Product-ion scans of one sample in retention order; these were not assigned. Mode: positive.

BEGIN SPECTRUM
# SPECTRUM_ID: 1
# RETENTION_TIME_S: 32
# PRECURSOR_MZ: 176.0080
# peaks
69.985=0.052
74.972=0.031
76.998=0.154
79.024=0.041
86.002=0.693
95.008=1.000
96.008=0.216
97.992=0.043
98.982=0.069
103.961=0.036
104.012=0.618
106.999=0.075
108.994=0.063
116.004=0.460
116.073=0.053
117.999=0.044
125.010=0.222
136.999=0.061
146.004=0.064
END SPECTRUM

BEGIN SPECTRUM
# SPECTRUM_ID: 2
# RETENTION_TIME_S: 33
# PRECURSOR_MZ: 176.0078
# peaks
76.998=0.073
77.987=0.081
86.003=0.244
88.000=0.077
89.980=0.035
91.887=0.049
95.008=1.000
99.006=0.032
104.012=0.355
105.013=0.057
106.998=0.095
116.005=0.388
125.010=0.035
136.998=0.031
138.974=0.037
146.007=0.121
END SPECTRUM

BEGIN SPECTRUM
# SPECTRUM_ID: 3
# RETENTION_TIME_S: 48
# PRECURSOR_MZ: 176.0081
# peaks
77.989=0.091
86.003=0.384
86.993=0.215
87.991=0.061
88.995=0.082
95.010=1.000
95.998=0.262
97.002=0.050
97.994=0.095
104.014=0.602
107.000=0.114
107.993=0.046
116.004=0.203
120.950=0.039
125.008=0.103
137.001=0.044
139.978=0.046
END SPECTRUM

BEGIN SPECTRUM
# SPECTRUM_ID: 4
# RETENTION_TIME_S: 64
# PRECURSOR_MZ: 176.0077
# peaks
74.977=0.048
76.996=0.061
79.021=0.067
86.003=0.499
86.992=0.307
87.934=0.056
95.009=1.000
95.120=0.059
95.996=0.124
104.014=0.425
107.000=0.159
108.012=0.054
116.005=0.726
118.024=0.038
120.966=0.062
125.009=0.053
137.000=0.117
146.006=0.064
END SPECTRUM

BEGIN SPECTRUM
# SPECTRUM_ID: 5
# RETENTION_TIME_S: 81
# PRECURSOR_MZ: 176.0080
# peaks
76.999=0.042
77.987=0.054
86.002=0.572
87.997=0.052
94.994=0.223
95.009=1.000
95.999=0.120
100.940=0.046
104.015=0.265
109.987=0.097
116.007=0.290
120.961=0.046
125.009=0.062
146.006=0.186
END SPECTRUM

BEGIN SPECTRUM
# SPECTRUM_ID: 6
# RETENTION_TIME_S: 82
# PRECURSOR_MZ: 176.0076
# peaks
77.988=0.058
86.002=0.311
86.994=0.061
95.009=1.000
97.994=0.053
99.987=0.059
102.950=0.048
104.015=0.261
107.003=0.039
107.985=0.050
116.005=0.198
116.993=0.050
125.010=0.091
129.006=0.052
146.008=0.170
END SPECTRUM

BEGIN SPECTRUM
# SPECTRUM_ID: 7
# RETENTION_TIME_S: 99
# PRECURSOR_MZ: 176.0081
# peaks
72.993=0.051
76.978=0.041
76.997=0.076
77.986=0.044
81.981=0.054
85.968=0.048
86.004=0.531
87.038=0.054
95.008=1.000
96.001=0.158
96.068=0.042
97.993=0.069
100.983=0.041
104.013=0.193
106.999=0.044
107.992=0.034
108.994=0.034
109.986=0.043
116.005=0.172
125.011=0.156
136.996=0.033
146.007=0.151
END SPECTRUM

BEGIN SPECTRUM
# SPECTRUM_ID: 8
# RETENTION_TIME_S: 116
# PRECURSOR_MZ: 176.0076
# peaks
71.926=0.049
76.998=0.160
86.004=0.637
86.937=0.032
86.993=0.071
87.995=0.049
95.009=1.000
96.008=0.104
97.995=0.031
102.019=0.031
102.952=0.039
104.014=0.456
106.999=0.071
108.002=0.061
116.006=0.349
116.996=0.033
118.937=0.036
125.010=0.167
137.003=0.051
138.996=0.031
146.006=0.209
END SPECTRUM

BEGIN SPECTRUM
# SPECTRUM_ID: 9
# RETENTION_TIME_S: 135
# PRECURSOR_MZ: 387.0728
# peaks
161.023=0.122
175.037=0.034
203.034=0.126
231.028=1.000
232.032=0.112
249.039=0.040
291.050=0.279
292.053=0.039
309.060=0.301
310.064=0.030
END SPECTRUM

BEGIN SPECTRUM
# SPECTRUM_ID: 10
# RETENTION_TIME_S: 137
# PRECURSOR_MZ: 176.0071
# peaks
76.998=0.220
77.985=0.046
86.004=0.530
86.085=0.032
86.992=0.223
95.009=1.000
96.000=0.148
96.992=0.033
100.934=0.030
104.014=0.427
105.005=0.039
106.997=0.053
109.993=0.060
116.006=0.220
117.004=0.040
125.010=0.116
137.004=0.032
146.008=0.036
END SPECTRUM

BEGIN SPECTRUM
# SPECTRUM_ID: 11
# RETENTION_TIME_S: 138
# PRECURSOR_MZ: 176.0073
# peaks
76.997=0.063
79.021=0.042
80.981=0.072
86.003=0.287
86.115=0.039
86.993=0.113
95.008=1.000
95.999=0.042
96.014=0.050
99.112=0.041
102.950=0.042
104.014=0.331
106.998=0.110
116.005=0.414
118.005=0.033
END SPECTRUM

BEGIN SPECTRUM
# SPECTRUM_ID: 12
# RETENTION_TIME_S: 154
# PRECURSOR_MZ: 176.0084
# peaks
76.998=0.092
79.016=0.031
86.003=0.423
86.993=0.219
87.864=0.049
90.998=0.036
91.046=0.032
95.008=1.000
96.003=0.110
104.014=0.294
107.998=0.041
108.996=0.032
109.986=0.084
116.006=0.161
116.987=0.034
119.999=0.056
125.011=0.051
146.008=0.146
END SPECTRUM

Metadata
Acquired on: Maxis II HD Bruker q-TOF
Material: (E)-undec-2-enedioic acid
Run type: standard
Dataset: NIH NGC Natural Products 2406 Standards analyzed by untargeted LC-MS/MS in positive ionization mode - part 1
